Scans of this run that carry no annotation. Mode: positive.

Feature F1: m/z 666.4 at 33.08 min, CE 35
mz <- c(200.1, 201.3, 211.4, 224.4, 233.3, 253.1, 307.3, 314.1, 323.1, 325.6, 339.2, 340.2, 391.3, 486.3, 487.1, 505.2, 514.5, 608.1, 626.4, 631.2, 638.8, 648.2)
intensity <- c(18, 12, 26, 13, 13, 10, 15, 13, 11, 20, 25, 10, 22, 24, 25, 48, 15, 24, 12, 13, 21, 100)

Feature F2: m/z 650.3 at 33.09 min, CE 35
mz <- c(195.3, 380.1, 385.3, 409.1, 412.3, 415.3, 462.6, 487.7, 507.2, 525.9, 552.8, 592.3, 596.4, 606.2, 618.2, 628.2, 631.3, 632.1, 633.6)
intensity <- c(20, 42, 14, 23, 34, 55, 24, 12, 29, 23, 84, 23, 100, 71, 50, 50, 35, 63, 75)

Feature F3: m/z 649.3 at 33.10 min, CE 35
mz <- c(184.3, 197.0, 215.2, 234.4, 249.4, 442.4, 511.1, 575.8, 617.4, 622.2, 631.4)
intensity <- c(68, 33, 28, 44, 50, 77, 38, 28, 100, 34, 54)

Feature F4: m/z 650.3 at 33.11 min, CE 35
mz <- c(287.2, 317.3, 329.1, 385.9, 438.2, 459.7, 509.5, 518.9, 530.5, 534.4, 559.9, 601.9)
intensity <- c(73, 12, 52, 32, 39, 14, 48, 35, 30, 15, 20, 100)

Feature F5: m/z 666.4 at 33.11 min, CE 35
mz <- c(210.3, 224.2, 233.4, 307.2, 325.2, 326.4, 328.0, 329.7, 340.0, 344.1, 345.1, 391.3, 469.2, 486.1, 486.9, 487.5, 505.1, 536.3, 542.3, 637.9, 648.0, 648.7)
intensity <- c(34, 25, 96, 54, 16, 28, 44, 17, 36, 19, 28, 27, 21, 72, 100, 44, 40, 33, 17, 36, 28, 84)

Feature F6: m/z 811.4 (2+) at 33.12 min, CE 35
mz <- c(308.2, 666.1, 667.1, 679.7, 680.4, 722.6, 723.4, 728.0, 736.3, 737.0, 787.8, 788.5, 793.2, 794.0, 994.4, 1065.4, 1066.5, 1164.5, 1165.5, 1166.5, 1221.5, 1222.5)
intensity <- c(7, 39, 7, 56, 84, 30, 8, 11, 93, 100, 14, 18, 11, 6, 7, 17, 14, 33, 30, 8, 21, 13)

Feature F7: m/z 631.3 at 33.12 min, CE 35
mz <- c(215.2, 225.3, 233.2, 239.1, 275.3, 287.2, 299.3, 305.3, 307.2, 323.3, 341.3, 349.3, 359.2, 377.2, 391.3, 397.3, 403.4, 415.3, 433.3, 451.2, 469.2, 613.1)
intensity <- c(39, 17, 14, 17, 20, 13, 16, 15, 87, 24, 31, 31, 16, 16, 19, 13, 13, 86, 59, 100, 22, 13)

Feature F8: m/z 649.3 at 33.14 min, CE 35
mz <- c(184.1, 265.1, 321.3, 326.2, 434.7, 563.0, 595.5, 599.0, 631.4)
intensity <- c(100, 30, 38, 49, 50, 54, 85, 75, 31)

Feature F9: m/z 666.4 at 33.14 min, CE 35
mz <- c(210.3, 233.2, 300.6, 307.0, 325.4, 329.9, 339.4, 340.3, 345.2, 359.4, 442.1, 469.2, 477.2, 505.0, 515.1, 523.3, 579.3, 608.4, 616.2, 626.2, 647.4, 648.3)
intensity <- c(20, 67, 20, 19, 13, 10, 23, 73, 61, 9, 9, 88, 9, 22, 15, 15, 25, 12, 24, 11, 11, 100)

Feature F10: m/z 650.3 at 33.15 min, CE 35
mz <- c(184.4, 221.1, 263.4, 296.0, 387.7, 395.1, 407.1, 430.1, 471.8, 489.2, 541.5, 546.2)
intensity <- c(100, 11, 27, 25, 45, 43, 75, 19, 30, 10, 17, 34)

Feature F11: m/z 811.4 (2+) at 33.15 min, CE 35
mz <- c(308.3, 666.1, 667.0, 680.1, 681.0, 722.7, 723.5, 728.1, 736.2, 737.0, 788.1, 788.8, 793.3, 794.0, 994.4, 1065.4, 1066.4, 1164.5, 1165.5, 1166.5, 1221.5, 1222.5)
intensity <- c(5, 29, 6, 90, 16, 20, 7, 8, 54, 100, 15, 8, 8, 6, 5, 11, 10, 21, 23, 6, 11, 13)

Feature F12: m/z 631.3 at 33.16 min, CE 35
mz <- c(213.3, 215.3, 233.3, 239.3, 247.2, 257.2, 275.2, 295.2, 299.2, 305.3, 307.2, 317.2, 323.3, 341.3, 349.2, 359.2, 377.2, 391.1, 415.4, 433.3, 451.2, 469.2)
intensity <- c(11, 41, 18, 15, 10, 12, 19, 11, 17, 17, 85, 10, 36, 18, 40, 22, 12, 24, 100, 55, 94, 32)

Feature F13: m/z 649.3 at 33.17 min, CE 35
mz <- c(192.0, 207.1, 393.2, 422.4, 423.4, 434.3, 444.1, 565.4, 568.9, 572.7, 589.3, 599.1, 603.1, 631.2)
intensity <- c(38, 84, 51, 37, 46, 35, 48, 58, 39, 82, 33, 55, 100, 29)

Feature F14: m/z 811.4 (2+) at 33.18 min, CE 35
mz <- c(308.2, 665.8, 666.5, 679.7, 680.3, 680.9, 722.6, 727.6, 736.6, 737.5, 787.8, 788.5, 793.2, 1065.4, 1066.4, 1164.5, 1165.5, 1166.5, 1221.5, 1222.6)
intensity <- c(5, 12, 14, 32, 35, 14, 16, 8, 100, 17, 6, 12, 8, 8, 6, 19, 17, 5, 9, 8)

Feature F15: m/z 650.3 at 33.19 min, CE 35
mz <- c(189.2, 372.1, 502.8, 514.3, 529.3, 611.1, 631.4, 632.4)
intensity <- c(68, 52, 36, 25, 54, 48, 100, 72)

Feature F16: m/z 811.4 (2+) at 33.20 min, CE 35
mz <- c(666.1, 666.9, 679.7, 680.4, 722.6, 727.7, 736.6, 737.5, 787.7, 788.4, 793.5, 994.4, 995.3, 1065.4, 1066.4, 1164.4, 1165.5, 1166.4, 1221.4, 1222.4)
intensity <- c(22, 4, 32, 42, 18, 6, 100, 19, 7, 12, 7, 5, 4, 9, 7, 19, 15, 5, 10, 9)

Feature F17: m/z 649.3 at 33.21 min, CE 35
mz <- c(190.1, 223.3, 298.5, 300.8, 407.9, 457.3, 486.3, 560.4, 585.3, 594.3, 621.3, 630.7, 631.7)
intensity <- c(77, 35, 87, 28, 71, 28, 16, 100, 16, 37, 60, 65, 33)

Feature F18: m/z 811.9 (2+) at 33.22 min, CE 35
mz <- c(308.1, 666.2, 667.1, 680.2, 680.9, 722.8, 723.5, 727.8, 728.5, 736.7, 737.4, 788.3, 789.0, 793.6, 1065.4, 1066.4, 1164.5, 1165.5, 1166.5, 1221.5, 1222.5, 1223.5)
intensity <- c(4, 27, 11, 69, 32, 18, 9, 5, 9, 100, 57, 14, 12, 13, 6, 10, 12, 27, 11, 4, 14, 5)

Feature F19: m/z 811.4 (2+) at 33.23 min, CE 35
mz <- c(665.8, 666.5, 679.7, 680.5, 722.6, 723.4, 727.5, 728.3, 736.6, 737.4, 788.1, 789.0, 793.1, 794.0, 994.4, 1065.3, 1066.3, 1164.4, 1165.5, 1166.4, 1221.5, 1222.4)
intensity <- c(13, 14, 30, 45, 19, 4, 5, 5, 100, 13, 14, 6, 7, 6, 5, 10, 6, 18, 13, 5, 9, 8)

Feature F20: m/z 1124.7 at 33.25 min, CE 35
mz <- c(994.5, 995.6, 1037.5, 1038.5, 1065.5, 1066.5, 1067.5, 1105.5, 1106.6)
intensity <- c(6, 9, 5, 6, 67, 100, 7, 16, 26)

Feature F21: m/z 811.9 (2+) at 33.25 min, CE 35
mz <- c(666.5, 680.2, 681.0, 722.7, 723.5, 728.4, 736.8, 737.5, 788.6, 793.2, 794.0, 995.4, 1065.5, 1066.4, 1067.5, 1164.5, 1165.5, 1166.5, 1221.6, 1222.6, 1223.6)
intensity <- c(25, 61, 32, 16, 11, 7, 100, 42, 21, 5, 11, 5, 6, 10, 6, 10, 24, 12, 5, 11, 7)

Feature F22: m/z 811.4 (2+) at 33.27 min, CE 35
mz <- c(666.1, 666.9, 679.8, 680.4, 722.6, 723.6, 727.6, 736.6, 737.5, 788.1, 789.0, 793.4, 994.4, 1065.4, 1066.4, 1164.4, 1165.5, 1166.5, 1221.4, 1222.3)
intensity <- c(22, 4, 36, 40, 20, 5, 6, 100, 15, 16, 5, 8, 4, 9, 6, 21, 16, 4, 8, 9)

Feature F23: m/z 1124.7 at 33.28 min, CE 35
mz <- c(864.5, 995.6, 1038.6, 1065.7, 1066.6, 1067.5, 1105.8, 1106.6)
intensity <- c(4, 8, 6, 32, 100, 9, 8, 24)

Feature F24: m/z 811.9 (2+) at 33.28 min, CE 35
mz <- c(308.2, 666.3, 667.0, 680.3, 681.1, 723.1, 727.8, 728.7, 736.7, 737.4, 788.6, 794.0, 995.4, 1065.4, 1066.3, 1067.4, 1164.4, 1165.5, 1166.5, 1221.5, 1222.5, 1223.5)
intensity <- c(5, 24, 13, 74, 38, 29, 6, 8, 100, 77, 25, 11, 5, 6, 10, 6, 11, 31, 17, 5, 14, 8)

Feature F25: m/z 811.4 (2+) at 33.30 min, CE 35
mz <- c(666.1, 666.9, 679.8, 680.5, 722.3, 723.0, 723.8, 728.0, 736.6, 737.4, 788.3, 789.0, 793.6, 994.4, 1065.4, 1066.5, 1164.5, 1165.5, 1166.6, 1221.6, 1222.5)
intensity <- c(26, 8, 19, 78, 4, 16, 5, 7, 100, 30, 12, 6, 12, 5, 7, 10, 15, 22, 8, 8, 13)

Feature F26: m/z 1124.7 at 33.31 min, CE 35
mz <- c(994.5, 995.5, 1038.5, 1065.6, 1066.6, 1067.7, 1105.6, 1106.6)
intensity <- c(4, 8, 6, 34, 100, 6, 8, 26)

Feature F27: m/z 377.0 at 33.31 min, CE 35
mz <- c(308.0, 309.0)
intensity <- c(67, 100)

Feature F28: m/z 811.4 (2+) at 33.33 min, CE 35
mz <- c(308.3, 666.1, 666.9, 680.1, 681.0, 722.6, 723.5, 728.0, 736.3, 736.9, 788.1, 788.9, 792.7, 793.5, 994.4, 1065.4, 1066.5, 1164.4, 1165.4, 1166.5, 1221.5, 1222.5)
intensity <- c(5, 31, 7, 100, 15, 27, 5, 8, 67, 94, 24, 7, 5, 10, 7, 11, 8, 29, 20, 5, 13, 13)

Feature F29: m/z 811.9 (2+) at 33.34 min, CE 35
mz <- c(666.1, 666.9, 680.2, 680.9, 723.1, 727.9, 728.7, 736.7, 737.4, 788.6, 789.5, 793.6, 794.4, 1065.4, 1066.4, 1067.4, 1164.4, 1165.4, 1166.5, 1221.6, 1222.5, 1223.4)
intensity <- c(25, 16, 66, 51, 32, 6, 7, 100, 84, 26, 5, 10, 8, 6, 11, 6, 11, 26, 18, 6, 12, 10)

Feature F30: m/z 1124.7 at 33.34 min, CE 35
mz <- c(864.5, 994.5, 995.5, 1038.5, 1065.6, 1066.6, 1067.6, 1105.6, 1106.5)
intensity <- c(4, 7, 8, 6, 68, 100, 5, 15, 26)

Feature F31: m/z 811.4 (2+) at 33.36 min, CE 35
mz <- c(308.1, 666.2, 667.0, 680.1, 680.8, 681.5, 722.7, 727.8, 736.3, 737.0, 737.8, 788.2, 793.6, 995.3, 1065.3, 1066.5, 1164.5, 1165.4, 1166.5, 1221.5, 1222.5, 1223.6)
intensity <- c(7, 35, 8, 88, 23, 7, 35, 10, 60, 100, 7, 17, 9, 6, 12, 9, 26, 25, 13, 7, 20, 8)

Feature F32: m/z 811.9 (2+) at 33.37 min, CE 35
mz <- c(666.2, 667.0, 680.2, 681.0, 723.1, 728.1, 736.8, 737.5, 788.5, 789.5, 794.1, 995.3, 1065.3, 1066.4, 1067.4, 1164.6, 1165.4, 1166.5, 1221.6, 1222.6, 1223.5)
intensity <- c(21, 14, 61, 38, 23, 8, 100, 55, 21, 5, 10, 5, 5, 9, 7, 13, 20, 15, 6, 13, 6)

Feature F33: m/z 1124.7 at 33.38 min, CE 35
mz <- c(864.4, 994.5, 995.5, 1038.6, 1065.6, 1066.6, 1067.6, 1105.6, 1106.6)
intensity <- c(4, 4, 9, 6, 40, 100, 10, 7, 30)

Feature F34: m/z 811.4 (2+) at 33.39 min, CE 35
mz <- c(666.0, 680.1, 681.0, 722.6, 723.4, 727.4, 728.2, 736.6, 737.4, 788.1, 788.9, 793.1, 793.9, 994.4, 1065.3, 1066.4, 1164.4, 1165.4, 1166.5, 1221.5, 1222.5)
intensity <- c(23, 60, 10, 15, 4, 4, 5, 100, 16, 20, 4, 7, 4, 5, 9, 7, 19, 13, 5, 10, 9)

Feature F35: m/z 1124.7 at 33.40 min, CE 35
mz <- c(994.6, 995.5, 1038.6, 1065.5, 1066.5, 1067.5, 1105.6, 1106.5)
intensity <- c(6, 8, 6, 59, 100, 7, 14, 24)

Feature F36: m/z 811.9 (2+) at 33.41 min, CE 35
mz <- c(666.2, 666.9, 679.9, 680.6, 681.4, 723.0, 728.1, 736.7, 737.4, 788.3, 788.9, 793.4, 794.1, 1065.5, 1066.5, 1067.4, 1164.4, 1165.6, 1166.6, 1221.4, 1222.5, 1223.6)
intensity <- c(21, 12, 26, 75, 9, 26, 10, 100, 61, 13, 8, 5, 9, 5, 11, 4, 11, 23, 11, 5, 15, 6)

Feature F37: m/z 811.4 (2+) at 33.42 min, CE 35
mz <- c(666.1, 666.9, 680.0, 680.9, 722.6, 727.6, 736.6, 737.4, 788.1, 789.0, 793.2, 794.2, 994.4, 1065.5, 1066.4, 1164.4, 1165.5, 1166.4, 1221.4, 1222.5)
intensity <- c(20, 5, 68, 12, 16, 7, 100, 16, 18, 4, 9, 5, 5, 7, 5, 17, 15, 4, 7, 8)

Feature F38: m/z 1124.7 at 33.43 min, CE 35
mz <- c(864.5, 994.5, 995.6, 1037.5, 1038.5, 1065.5, 1066.5, 1067.6, 1105.5, 1106.6)
intensity <- c(4, 6, 8, 5, 6, 74, 100, 5, 16, 25)

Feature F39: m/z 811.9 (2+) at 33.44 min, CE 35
mz <- c(666.2, 666.9, 680.2, 680.8, 681.5, 722.8, 723.5, 728.1, 736.8, 737.6, 788.4, 789.1, 793.9, 995.4, 1065.4, 1066.5, 1164.5, 1165.5, 1166.5, 1221.7, 1222.5, 1223.5)
intensity <- c(21, 12, 61, 30, 11, 15, 14, 10, 100, 57, 14, 12, 14, 5, 4, 11, 11, 22, 11, 5, 11, 8)

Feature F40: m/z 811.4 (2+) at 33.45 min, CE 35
mz <- c(665.8, 666.5, 679.7, 680.4, 722.4, 723.0, 727.8, 736.6, 737.4, 787.8, 788.5, 793.1, 794.1, 994.4, 995.4, 1065.2, 1066.4, 1164.4, 1165.4, 1166.4, 1221.5, 1222.5)
intensity <- c(13, 16, 26, 58, 7, 15, 6, 100, 27, 7, 14, 9, 4, 5, 4, 10, 7, 22, 19, 6, 8, 8)

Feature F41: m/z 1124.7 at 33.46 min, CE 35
mz <- c(994.5, 995.5, 1038.6, 1065.6, 1066.5, 1067.5, 1105.5, 1106.6)
intensity <- c(5, 8, 6, 56, 100, 5, 12, 26)

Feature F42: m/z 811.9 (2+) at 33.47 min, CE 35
mz <- c(308.2, 666.5, 680.2, 680.9, 722.5, 723.1, 736.7, 737.5, 788.5, 789.5, 793.5, 794.5, 995.5, 1065.5, 1066.4, 1067.4, 1164.6, 1165.5, 1166.5, 1221.5, 1222.4, 1223.5)
intensity <- c(6, 35, 73, 47, 7, 22, 100, 67, 20, 5, 11, 5, 5, 8, 11, 6, 14, 28, 17, 5, 12, 8)

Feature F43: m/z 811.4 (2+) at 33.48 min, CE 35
mz <- c(666.1, 679.7, 680.4, 722.6, 727.6, 736.6, 737.4, 788.1, 793.5, 994.4, 1065.4, 1066.5, 1164.4, 1165.4, 1166.4, 1221.4, 1222.5)
intensity <- c(19, 29, 39, 18, 7, 100, 15, 12, 7, 5, 9, 6, 18, 14, 4, 10, 8)

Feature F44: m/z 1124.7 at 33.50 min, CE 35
mz <- c(995.5, 1038.5, 1065.7, 1066.6, 1067.6, 1105.7, 1106.6)
intensity <- c(9, 6, 30, 100, 7, 5, 25)

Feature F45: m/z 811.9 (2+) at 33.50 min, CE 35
mz <- c(666.2, 666.9, 679.9, 680.6, 681.5, 723.0, 728.1, 736.7, 737.4, 788.5, 793.2, 794.0, 994.4, 995.3, 1065.3, 1066.4, 1164.5, 1165.5, 1166.5, 1221.5, 1222.5, 1223.4)
intensity <- c(25, 11, 25, 72, 10, 28, 9, 100, 52, 27, 5, 10, 4, 7, 6, 11, 9, 24, 12, 5, 14, 9)

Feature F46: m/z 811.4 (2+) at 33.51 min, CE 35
mz <- c(665.7, 666.5, 680.0, 681.0, 722.6, 727.7, 736.6, 737.5, 788.0, 793.1, 1065.4, 1066.5, 1164.5, 1165.4, 1166.5, 1221.4, 1222.4)
intensity <- c(10, 18, 71, 12, 15, 7, 100, 18, 17, 7, 8, 7, 20, 19, 4, 10, 9)

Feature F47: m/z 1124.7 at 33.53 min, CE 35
mz <- c(995.5, 1038.6, 1065.6, 1066.6, 1067.5, 1105.6, 1106.6)
intensity <- c(8, 5, 30, 100, 8, 7, 28)

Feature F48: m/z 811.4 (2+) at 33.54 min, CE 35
mz <- c(308.3, 666.2, 666.9, 680.1, 681.0, 722.6, 723.5, 728.1, 736.6, 737.5, 788.1, 788.9, 793.1, 793.9, 994.3, 1065.4, 1066.4, 1164.5, 1165.5, 1166.5, 1221.5, 1222.5)
intensity <- c(4, 23, 5, 75, 16, 18, 5, 4, 100, 22, 16, 5, 6, 7, 4, 9, 10, 18, 22, 5, 9, 12)

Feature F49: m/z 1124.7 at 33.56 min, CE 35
mz <- c(994.5, 995.5, 1038.6, 1065.6, 1066.5, 1067.6, 1105.6, 1106.6)
intensity <- c(5, 7, 6, 55, 100, 7, 12, 23)

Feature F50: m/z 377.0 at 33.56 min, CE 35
mz <- c(307.9, 309.0)
intensity <- c(85, 100)

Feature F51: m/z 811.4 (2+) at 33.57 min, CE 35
mz <- c(665.8, 666.5, 680.0, 681.0, 722.3, 723.2, 727.6, 736.5, 737.4, 788.1, 789.1, 792.9, 994.4, 1065.4, 1066.4, 1164.4, 1165.5, 1166.5, 1221.4, 1222.4)
intensity <- c(12, 14, 67, 13, 10, 15, 6, 100, 15, 16, 4, 6, 5, 9, 6, 18, 13, 4, 10, 8)

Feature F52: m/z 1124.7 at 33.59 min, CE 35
mz <- c(863.4, 994.5, 995.5, 1037.5, 1038.5, 1065.5, 1066.5, 1067.5, 1105.5, 1106.6)
intensity <- c(4, 8, 7, 5, 7, 83, 100, 5, 20, 25)

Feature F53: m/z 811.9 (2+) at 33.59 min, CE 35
mz <- c(666.2, 667.0, 680.3, 681.0, 722.8, 723.6, 728.5, 736.8, 737.5, 788.5, 793.6, 995.4, 1065.4, 1066.5, 1164.6, 1165.5, 1166.4, 1221.7, 1222.6, 1223.5)
intensity <- c(20, 9, 64, 26, 18, 8, 6, 100, 39, 20, 9, 5, 5, 11, 13, 20, 9, 6, 12, 6)

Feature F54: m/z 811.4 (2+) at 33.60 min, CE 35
mz <- c(666.1, 667.0, 680.1, 681.0, 722.7, 723.4, 727.8, 736.7, 737.5, 788.2, 789.0, 793.3, 793.9, 995.4, 1065.4, 1066.4, 1067.5, 1164.5, 1165.5, 1166.5, 1222.5, 1223.5)
intensity <- c(28, 12, 85, 29, 26, 7, 7, 100, 29, 26, 7, 6, 6, 5, 8, 12, 6, 13, 28, 7, 13, 7)

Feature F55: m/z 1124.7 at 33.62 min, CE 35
mz <- c(994.5, 995.5, 1038.6, 1065.7, 1066.6, 1067.7, 1105.6, 1106.6)
intensity <- c(4, 8, 6, 42, 100, 5, 9, 23)

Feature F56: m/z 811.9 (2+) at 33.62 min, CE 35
mz <- c(666.4, 667.4, 680.2, 681.0, 723.0, 727.8, 728.5, 736.7, 737.4, 788.5, 793.2, 793.9, 995.4, 1065.3, 1066.4, 1067.4, 1164.4, 1165.5, 1166.5, 1221.5, 1222.5, 1223.6)
intensity <- c(37, 5, 74, 40, 29, 5, 7, 100, 63, 24, 4, 12, 5, 7, 13, 5, 13, 34, 16, 6, 15, 7)

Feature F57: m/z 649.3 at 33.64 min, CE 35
mz <- c(221.1, 282.2, 341.0, 409.4, 447.1, 501.1, 555.3, 557.2, 574.4, 577.5, 581.2, 617.3, 631.3)
intensity <- c(21, 28, 37, 49, 18, 27, 15, 34, 100, 57, 36, 70, 55)

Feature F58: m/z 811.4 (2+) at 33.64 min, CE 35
mz <- c(665.7, 666.4, 680.1, 681.0, 722.6, 723.5, 727.6, 736.6, 737.4, 788.2, 793.1, 1065.3, 1066.4, 1164.5, 1165.5, 1166.5, 1221.5, 1222.5)
intensity <- c(10, 14, 64, 14, 19, 4, 6, 100, 17, 14, 8, 7, 8, 18, 14, 5, 10, 10)

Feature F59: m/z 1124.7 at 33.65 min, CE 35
mz <- c(994.5, 995.6, 1038.6, 1065.8, 1066.6, 1067.5, 1105.7, 1106.6)
intensity <- c(4, 8, 7, 47, 100, 6, 9, 28)

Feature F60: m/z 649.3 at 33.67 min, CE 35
mz <- c(380.1, 395.3, 403.1, 437.4, 591.0, 599.2, 621.7)
intensity <- c(18, 24, 32, 100, 17, 19, 10)

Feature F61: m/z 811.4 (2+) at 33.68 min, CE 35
mz <- c(666.1, 667.1, 680.1, 681.0, 722.6, 727.7, 736.6, 737.4, 787.8, 788.5, 793.2, 794.0, 994.4, 1065.4, 1066.5, 1164.5, 1165.5, 1166.4, 1221.5, 1222.5)
intensity <- c(25, 5, 69, 11, 16, 7, 100, 18, 5, 13, 10, 4, 5, 8, 6, 19, 17, 5, 9, 8)

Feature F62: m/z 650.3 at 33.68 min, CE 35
mz <- c(184.3, 234.4, 344.8, 368.5, 369.8, 378.2, 391.9, 399.0, 436.7, 438.6, 520.9, 545.3)
intensity <- c(36, 31, 80, 50, 67, 100, 38, 66, 31, 45, 96, 26)

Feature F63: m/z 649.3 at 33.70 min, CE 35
mz <- c(191.4, 243.2, 316.1, 392.2, 431.4, 437.1, 461.4, 545.1, 547.4, 607.3, 613.3, 630.9, 631.8)
intensity <- c(63, 30, 48, 32, 95, 27, 20, 18, 32, 30, 18, 37, 100)

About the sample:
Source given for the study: Spinacia oleracea
Instrument: LTQ-FT (Thermo Fisher Scientific)
Run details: treatment: normal film; organism: Spinacia oleracea; cultivar: Wasesaradaakari; tissue: leaf
Accession: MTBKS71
